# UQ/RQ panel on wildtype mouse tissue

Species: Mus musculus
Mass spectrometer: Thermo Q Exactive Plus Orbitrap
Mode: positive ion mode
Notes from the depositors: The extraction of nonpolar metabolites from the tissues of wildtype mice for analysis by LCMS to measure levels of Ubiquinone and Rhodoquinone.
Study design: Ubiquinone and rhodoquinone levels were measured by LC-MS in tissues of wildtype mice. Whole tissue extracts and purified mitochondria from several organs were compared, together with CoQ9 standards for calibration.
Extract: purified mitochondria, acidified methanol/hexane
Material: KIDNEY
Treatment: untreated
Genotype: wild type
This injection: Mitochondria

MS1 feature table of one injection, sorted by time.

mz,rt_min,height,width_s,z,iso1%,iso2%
822.440,10.23,6.7e4,2,-,-,-
840.433,10.23,6.3e4,1,-,-,-
853.558,10.23,5.9e4,35,-,-,-
822.460,10.23,4.8e4,2,-,-,-
845.536,10.24,4.7e4,5,-,-,-
861.534,10.24,4.0e4,1,-,-,-
907.634,10.24,9.7e4,8,-,-,-
831.700,10.24,8.3e4,41,-,-,-
896.472,10.24,4.2e4,2,-,-,-
755.548,10.24,4.0e4,2,-,-,-
606.551,10.25,3.7e4,23,-,-,-
852.562,10.25,1.1e5,13,-,-,-
858.483,10.25,6.3e4,2,-,-,-
859.530,10.26,1.5e5,3,-,-,-
857.508,10.26,4.2e4,2,-,-,-
944.491,10.26,3.7e4,5,-,-,-
854.581,10.26,6.0e4,1,-,-,-
893.511,10.26,5.6e4,8,-,-,-
755.557,10.26,4.5e4,2,-,-,-
907.607,10.26,6.6e4,2,-,-,-
881.508,10.26,4.4e4,1,-,-,-
856.455,10.26,4.0e4,1,-,-,-
892.514,10.26,8.9e4,1,-,-,-
841.446,10.26,4.0e4,5,-,-,-
822.441,10.27,6.9e4,3,-,-,-
840.428,10.27,6.5e4,1,-,-,-
913.567,10.27,4.6e4,2,-,-,-
854.563,10.27,6.9e4,1,-,-,-
858.465,10.28,6.3e4,2,-,-,-
822.459,10.28,4.6e4,1,-,-,-
875.484,10.28,4.6e4,8,-,-,-
944.493,10.28,3.7e4,2,-,-,-
844.515,10.28,5.1e4,2,-,-,-
840.446,10.28,4.6e4,3,-,-,-
926.565,10.28,3.6e4,6,-,-,-
858.486,10.28,6.7e4,1,-,-,-
740.248,10.28,3.8e4,1,-,-,-
740.797,10.28,3.6e4,1,-,-,-
934.538,10.29,4.4e4,9,-,-,-
881.496,10.29,5.2e4,3,-,-,-
663.452,10.29,4.2e4,10,-,-,-
835.595,10.29,8.3e4,8,-,-,-
880.610,10.29,6.6e4,1,-,-,-
729.560,10.29,4.6e4,10,-,-,-
869.559,10.29,4.5e4,5,1,74,-
925.743,10.29,4.2e4,33,-,-,-
757.555,10.29,1.1e5,31,-,-,-
874.462,10.30,8.0e4,1,-,-,-
839.589,10.30,5.0e4,1,-,-,-
907.605,10.30,8.2e4,2,-,-,-
840.584,10.30,4.7e4,13,-,-,-
873.710,10.30,8.9e4,58,-,-,-
858.461,10.31,6.7e4,1,-,-,-
859.524,10.31,1.5e5,3,-,-,-
927.753,10.31,8.7e4,21,1,34,-
786.634,10.31,6.3e4,3,-,-,-
861.538,10.31,5.0e4,4,-,-,-
834.240,10.31,4.6e4,18,1,45,-
824.450,10.31,9.3e4,21,-,-,-
753.559,10.31,6.3e4,1,-,-,-
838.604,10.32,1.7e5,1,-,-,-
802.451,10.32,4.8e4,2,-,-,-
874.720,10.32,9.5e4,13,-,-,-
822.606,10.32,8.3e4,20,-,-,-
839.565,10.32,6.1e4,2,-,-,-
845.540,10.32,4.8e4,5,-,-,-
942.478,10.32,4.7e4,7,-,-,-
719.535,10.33,7.8e4,33,-,-,-
880.590,10.33,5.6e4,2,-,-,-
890.456,10.33,4.4e4,3,-,-,-
874.464,10.33,8.5e4,8,-,-,-
907.606,10.33,7.5e4,1,-,-,-
740.797,10.33,3.6e4,1,-,-,-
856.459,10.33,3.5e4,1,-,-,-
868.471,10.33,4.9e4,23,-,-,-
893.520,10.33,5.6e4,3,-,-,-
841.452,10.33,3.6e4,3,-,-,-
869.561,10.34,3.7e4,1,-,-,-
792.896,10.34,8.3e4,2,-,-,-
801.548,10.34,4.6e4,11,-,-,-
730.569,10.35,5.5e4,17,-,-,-
792.834,10.35,4.6e4,2,-,-,-
799.541,10.35,4.2e4,4,-,-,-
890.586,10.35,4.6e4,4,-,-,-
865.452,10.35,4.4e4,8,-,-,-
729.561,10.35,4.2e4,4,-,-,-
845.556,10.36,5.8e4,1,-,-,-
861.538,10.36,5.0e4,1,-,-,-
944.497,10.36,3.5e4,2,-,-,-
886.550,10.36,6.3e4,4,-,-,-
965.481,10.36,4.3e4,1,-,-,-
786.628,10.36,6.3e4,3,-,-,-
825.446,10.36,4.9e4,1,-,-,-
890.457,10.36,3.6e4,1,-,-,-
801.553,10.36,6.3e4,3,-,-,-
844.522,10.36,4.3e4,1,-,-,-
831.582,10.37,7.9e4,1,-,-,-
869.548,10.37,4.3e4,2,-,-,-
826.477,10.37,3.8e4,1,-,-,-
792.831,10.37,4.7e4,1,-,-,-
872.461,10.37,3.9e4,2,-,-,-
852.563,10.37,9.0e4,14,-,-,-
941.476,10.37,6.1e4,1,-,-,-
803.482,10.37,4.7e4,1,-,-,-
792.896,10.38,9.1e4,1,-,-,-
755.554,10.38,7.3e4,8,-,-,-
707.538,10.38,5.4e4,1,-,-,-
908.507,10.38,4.0e4,3,-,-,-
863.573,10.38,3.8e4,4,-,-,-
875.470,10.38,4.8e4,1,-,-,-
729.568,10.38,3.8e4,2,-,-,-
926.558,10.38,3.9e4,5,-,-,-
894.508,10.38,4.2e4,3,-,-,-
857.508,10.38,3.9e4,1,-,-,-
864.437,10.38,5.6e4,1,-,-,-
787.511,10.39,5.1e4,4,-,-,-
803.466,10.39,3.5e4,1,-,-,-
910.536,10.39,6.4e4,1,-,-,-
845.544,10.39,6.1e4,6,-,-,-
861.546,10.39,5.3e4,3,-,-,-
838.572,10.39,1.5e5,4,1,41,-
879.572,10.39,4.3e4,3,-,-,-
890.467,10.39,4.2e4,2,-,-,-
897.485,10.39,3.7e4,1,-,-,-
840.448,10.40,5.1e4,9,-,-,-
965.486,10.40,3.9e4,4,-,-,-
747.528,10.41,1.2e5,2,-,-,-
840.584,10.41,4.8e4,1,-,-,-
729.566,10.41,4.8e4,6,-,-,-
860.536,10.41,9.5e4,7,-,-,-
736.531,10.41,4.6e4,5,1,51,-
925.517,10.41,4.6e4,3,-,-,-
856.505,10.41,4.1e4,1,-,-,-
842.467,10.41,3.8e4,3,-,-,-
907.606,10.41,7.5e4,7,-,-,-
835.519,10.41,6.6e4,2,-,-,-
824.448,10.42,9.7e4,25,-,-,-
822.456,10.42,6.4e4,6,-,-,-
840.594,10.42,5.0e4,1,-,-,-
801.545,10.42,4.9e4,4,-,-,-
881.510,10.42,4.7e4,1,-,-,-
890.463,10.42,4.5e4,1,-,-,-
942.481,10.42,4.4e4,2,-,-,-
926.542,10.42,4.2e4,1,-,-,-
864.435,10.42,6.0e4,1,-,-,-
813.674,10.42,5.3e4,23,-,-,-
793.896,10.42,4.4e4,2,-,-,-
758.853,10.42,3.9e4,3,-,-,-
620.436,10.42,3.8e4,20,-,-,-
839.555,10.42,5.8e4,1,-,-,-
857.512,10.42,3.6e4,2,-,-,-
880.609,10.42,8.0e4,6,-,-,-
897.487,10.42,4.5e4,2,-,-,-
802.453,10.42,4.3e4,4,-,-,-
858.615,10.42,4.0e4,2,-,-,-
854.555,10.43,5.7e4,5,-,-,-
747.567,10.43,1.3e5,3,-,-,-
908.509,10.43,5.0e4,1,-,-,-
863.582,10.43,3.7e4,1,-,-,-
861.563,10.43,5.8e4,1,-,-,-
842.470,10.43,4.1e4,2,-,-,-
792.985,10.43,3.8e4,7,-,-,-
854.578,10.43,5.4e4,1,-,-,-
890.454,10.43,3.7e4,1,-,-,-
863.571,10.43,3.6e4,3,-,-,-
831.581,10.44,8.1e4,1,-,-,-
771.515,10.44,7.9e4,5,-,-,-
912.740,10.44,3.7e4,1,-,-,-
707.542,10.44,5.8e4,9,-,-,-
913.585,10.44,3.5e4,2,-,-,-
874.468,10.44,7.5e4,8,-,-,-
880.608,10.44,6.7e4,1,-,-,-
826.479,10.45,4.2e4,2,-,-,-
747.526,10.45,1.2e5,7,-,-,-
792.832,10.45,7.2e4,3,-,-,-
831.559,10.45,9.0e4,1,-,-,-
861.552,10.45,5.9e4,1,-,-,-
747.569,10.46,1.3e5,5,-,-,-
858.471,10.46,9.6e4,10,-,-,-
944.496,10.46,3.5e4,4,-,-,-
854.558,10.46,6.3e4,4,1,50,-
886.730,10.46,3.7e4,20,-,-,-
825.462,10.46,5.5e4,24,-,-,-
831.580,10.46,7.9e4,2,-,-,-
864.451,10.46,4.9e4,7,-,-,-
735.566,10.46,4.5e4,8,-,-,-
848.463,10.47,6.2e4,6,-,-,-
925.507,10.47,5.4e4,6,-,-,-
759.459,10.47,3.5e4,2,-,-,-
869.558,10.47,5.0e4,3,1,84,-
845.564,10.47,6.7e4,1,-,-,-
965.484,10.47,3.7e4,2,-,-,-
770.527,10.47,1.7e5,1,-,-,-
858.600,10.47,5.5e4,4,-,-,-
861.539,10.47,4.9e4,1,-,-,-
842.452,10.47,4.0e4,3,-,-,-
792.896,10.48,1.1e5,5,-,-,-
831.560,10.48,9.2e4,2,-,-,-
910.543,10.48,7.1e4,5,-,-,-
845.546,10.48,4.7e4,1,-,-,-
890.590,10.48,3.7e4,1,-,-,-
851.487,10.49,6.0e4,12,-,-,-
890.459,10.49,3.9e4,3,-,-,-
941.484,10.49,6.6e4,9,-,-,-
840.452,10.49,4.5e4,1,-,-,-
907.607,10.49,7.3e4,7,-,-,-
834.238,10.49,4.5e4,11,-,-,-
895.520,10.49,4.3e4,8,-,-,-
663.453,10.49,4.0e4,8,-,-,-
860.534,10.50,8.0e4,8,-,-,-
839.555,10.50,5.1e4,1,-,-,-
767.254,10.50,3.5e4,9,-,-,-
845.567,10.50,6.4e4,2,-,-,-
965.487,10.50,3.5e4,1,-,-,-
857.500,10.50,3.5e4,1,-,-,-
831.577,10.51,8.7e4,1,-,-,-
844.522,10.51,4.3e4,1,-,-,-
890.469,10.51,4.7e4,1,-,-,-
786.621,10.52,9.1e4,1,-,-,-
854.548,10.52,5.0e4,1,-,-,-
859.529,10.52,1.4e5,4,-,-,-
838.542,10.52,1.6e5,2,-,-,-
861.547,10.52,5.6e4,2,-,-,-
881.499,10.52,5.2e4,1,-,-,-
926.565,10.52,3.5e4,1,-,-,-
835.596,10.53,8.8e4,31,-,-,-
822.608,10.53,8.0e4,11,-,-,-
787.512,10.53,5.4e4,6,-,-,-
839.567,10.53,4.4e4,2,-,-,-
865.446,10.53,3.8e4,2,-,-,-
799.545,10.53,3.5e4,1,-,-,-
924.739,10.53,7.3e4,54,-,-,-
856.501,10.53,5.7e4,2,-,-,-
894.517,10.53,5.2e4,7,1,71,-
770.537,10.53,1.7e5,8,-,-,-
943.490,10.53,4.5e4,6,-,-,-
792.985,10.53,4.2e4,2,-,-,-
845.564,10.53,7.3e4,3,-,-,-
771.505,10.54,6.8e4,1,-,-,-
922.721,10.54,3.7e4,7,-,-,-
747.567,10.54,1.1e5,1,-,-,-
848.468,10.54,5.3e4,10,-,-,-
831.558,10.54,9.3e4,5,-,-,-
840.584,10.54,6.4e4,2,-,-,-
864.451,10.54,5.0e4,3,-,-,-
926.563,10.55,3.5e4,1,-,-,-
913.571,10.55,4.3e4,2,-,-,-
635.537,10.55,3.7e4,29,-,-,-
729.563,10.55,3.5e4,1,-,-,-
863.573,10.55,4.5e4,9,-,-,-
787.498,10.56,6.0e4,2,-,-,-
838.571,10.56,1.3e5,1,-,-,-
874.719,10.56,1.0e5,10,-,-,-
854.551,10.56,5.5e4,1,-,-,-
707.544,10.56,4.9e4,5,-,-,-
865.453,10.56,3.8e4,2,-,-,-
840.445,10.56,3.8e4,3,-,-,-
859.521,10.57,1.2e5,3,-,-,-
870.558,10.57,4.4e4,4,-,-,-
875.485,10.57,4.1e4,1,-,-,-
747.527,10.57,1.1e5,1,-,-,-
792.986,10.57,4.0e4,1,-,-,-
786.626,10.57,1.1e5,8,-,-,-
897.492,10.57,4.4e4,1,-,-,-
858.612,10.57,3.9e4,3,-,-,-
886.551,10.57,7.4e4,8,-,-,-
874.466,10.57,5.6e4,1,-,-,-
838.541,10.58,1.3e5,2,-,-,-
869.553,10.58,4.3e4,3,-,-,-
792.196,10.58,4.9e4,2,-,-,-
844.511,10.58,3.6e4,1,-,-,-
908.514,10.58,4.5e4,3,-,-,-
846.554,10.58,4.5e4,5,-,-,-
608.513,10.58,3.5e4,5,-,-,-
771.510,10.59,6.9e4,6,-,-,-
840.584,10.59,5.6e4,1,-,-,-
792.986,10.59,4.5e4,1,-,-,-
895.527,10.59,4.2e4,5,-,-,-
890.588,10.59,3.9e4,3,-,-,-
747.566,10.59,1.1e5,2,-,-,-
857.511,10.59,6.2e4,5,-,-,-
706.534,10.59,1.1e5,6,1,47,-
860.524,10.59,6.8e4,1,-,-,-
864.455,10.59,4.8e4,5,-,-,-
965.489,10.59,3.8e4,4,-,-,-
856.503,10.60,7.6e4,2,-,-,-
801.555,10.60,6.0e4,10,-,-,-
881.510,10.60,4.2e4,2,-,-,-
855.549,10.60,3.5e4,2,-,-,-
907.632,10.60,7.8e4,1,-,-,-
879.573,10.60,4.3e4,7,-,-,-
802.561,10.60,3.8e4,1,-,-,-
823.457,10.60,3.6e4,3,-,-,-
944.497,10.60,3.5e4,2,-,-,-
874.475,10.61,6.9e4,1,-,-,-
930.609,10.61,8.3e4,24,-,-,-
861.546,10.61,5.0e4,1,-,-,-
826.492,10.61,4.6e4,7,-,-,-
844.539,10.61,3.5e4,1,-,-,-
933.533,10.61,5.8e4,1,-,-,-
894.520,10.62,6.5e4,5,-,-,-
870.560,10.62,3.9e4,5,-,-,-
792.195,10.62,4.5e4,1,-,-,-
925.743,10.62,4.0e4,30,-,-,-
799.546,10.62,4.0e4,2,-,-,-
736.536,10.62,3.6e4,2,-,-,-
851.488,10.62,5.5e4,12,-,-,-
842.469,10.62,5.0e4,11,-,-,-
874.465,10.63,6.5e4,2,-,-,-
846.553,10.63,5.2e4,2,-,-,-
841.588,10.63,3.7e4,2,-,-,-
908.515,10.63,4.9e4,2,-,-,-
869.549,10.63,4.8e4,5,-,-,-
926.558,10.63,4.5e4,8,-,-,-
811.665,10.63,1.1e5,12,-,-,-
857.519,10.63,5.5e4,2,-,-,-
865.460,10.63,3.7e4,3,-,-,-
729.568,10.63,3.5e4,6,-,-,-
747.526,10.63,1.2e5,2,-,-,-
797.516,10.63,9.2e4,1,-,-,-
886.550,10.63,7.3e4,7,-,-,-
939.467,10.63,3.5e4,2,-,-,-
771.524,10.63,5.0e4,1,-,-,-
896.496,10.63,3.7e4,1,-,-,-
835.519,10.64,4.9e4,1,-,-,-
857.504,10.64,4.2e4,1,-,-,-
834.592,10.64,1.7e5,16,-,-,-
839.566,10.64,6.4e4,6,-,-,-
796.572,10.64,1.5e5,1,-,-,-
924.728,10.64,5.2e4,1,-,-,-
855.558,10.64,3.5e4,2,-,-,-
688.199,10.65,6.6e4,52,-,-,-
927.749,10.65,8.4e4,4,-,-,-
826.495,10.65,4.0e4,1,-,-,-
706.547,10.66,8.8e4,1,-,-,-
834.238,10.66,4.8e4,42,-,-,-
895.529,10.66,3.9e4,1,-,-,-
854.551,10.66,5.9e4,1,-,-,-
908.528,10.66,5.3e4,1,-,-,-
874.463,10.66,6.0e4,1,-,-,-
858.478,10.66,1.1e5,12,-,-,-
890.472,10.66,4.3e4,1,-,-,-
735.565,10.66,3.7e4,17,-,-,-
838.541,10.66,1.5e5,6,-,-,-
860.533,10.66,8.3e4,5,-,-,-
852.563,10.66,8.2e4,10,-,-,-
846.559,10.66,4.9e4,2,-,-,-
943.484,10.66,4.3e4,12,-,-,-
862.578,10.66,4.0e4,1,-,-,-
857.511,10.67,5.4e4,8,-,-,-
840.447,10.67,4.3e4,7,-,-,-
706.532,10.67,9.8e4,7,-,-,-
861.558,10.67,6.1e4,1,-,-,-
965.490,10.67,3.7e4,3,-,-,-
771.510,10.67,5.9e4,2,-,-,-
930.603,10.67,5.8e4,1,-,-,-
881.504,10.67,4.5e4,2,-,-,-
675.515,10.67,4.5e4,34,-,-,-
799.538,10.67,3.6e4,1,-,-,-
801.552,10.68,6.3e4,4,-,-,-
854.567,10.68,5.7e4,2,-,-,-
977.419,10.68,3.5e4,3,-,-,-
874.467,10.68,6.2e4,1,-,-,-
890.466,10.68,4.5e4,2,-,-,-
787.505,10.68,3.7e4,1,-,-,-
875.485,10.68,4.2e4,9,-,-,-
763.506,10.69,9.4e4,1,-,-,-
910.557,10.69,6.9e4,2,-,-,-
908.509,10.69,6.0e4,2,-,-,-
831.557,10.69,9.4e4,6,-,-,-
930.613,10.69,6.9e4,9,-,-,-
771.527,10.69,5.0e4,1,-,-,-
950.758,10.69,3.7e4,11,-,-,-
729.563,10.69,3.5e4,2,-,-,-
926.555,10.69,4.5e4,1,-,-,-
801.564,10.69,5.7e4,1,-,-,-
868.480,10.69,4.5e4,6,-,-,-
841.587,10.69,4.0e4,6,-,-,-
796.573,10.69,1.5e5,5,-,-,-
895.530,10.69,4.2e4,7,-,-,-
797.522,10.70,1.0e5,10,-,-,-
856.512,10.70,5.8e4,2,-,-,-
792.195,10.70,5.6e4,3,-,-,-
848.472,10.70,4.8e4,2,-,-,-
879.572,10.70,5.5e4,4,-,-,-
871.562,10.70,3.6e4,8,-,-,-
747.526,10.70,1.1e5,15,-,-,-
861.562,10.70,5.6e4,1,-,-,-
913.570,10.70,4.1e4,3,-,-,-
881.583,10.71,3.8e4,1,-,-,-
927.752,10.71,8.1e4,4,-,-,-
854.551,10.71,5.7e4,3,-,-,-
839.562,10.71,7.1e4,7,-,-,-
868.473,10.71,5.3e4,3,-,-,-
874.465,10.71,7.3e4,5,-,-,-
864.455,10.71,4.5e4,6,-,-,-
831.577,10.72,7.5e4,1,-,-,-
865.464,10.72,4.0e4,1,-,-,-
910.551,10.72,7.7e4,17,-,-,-
663.452,10.72,4.4e4,20,-,-,-
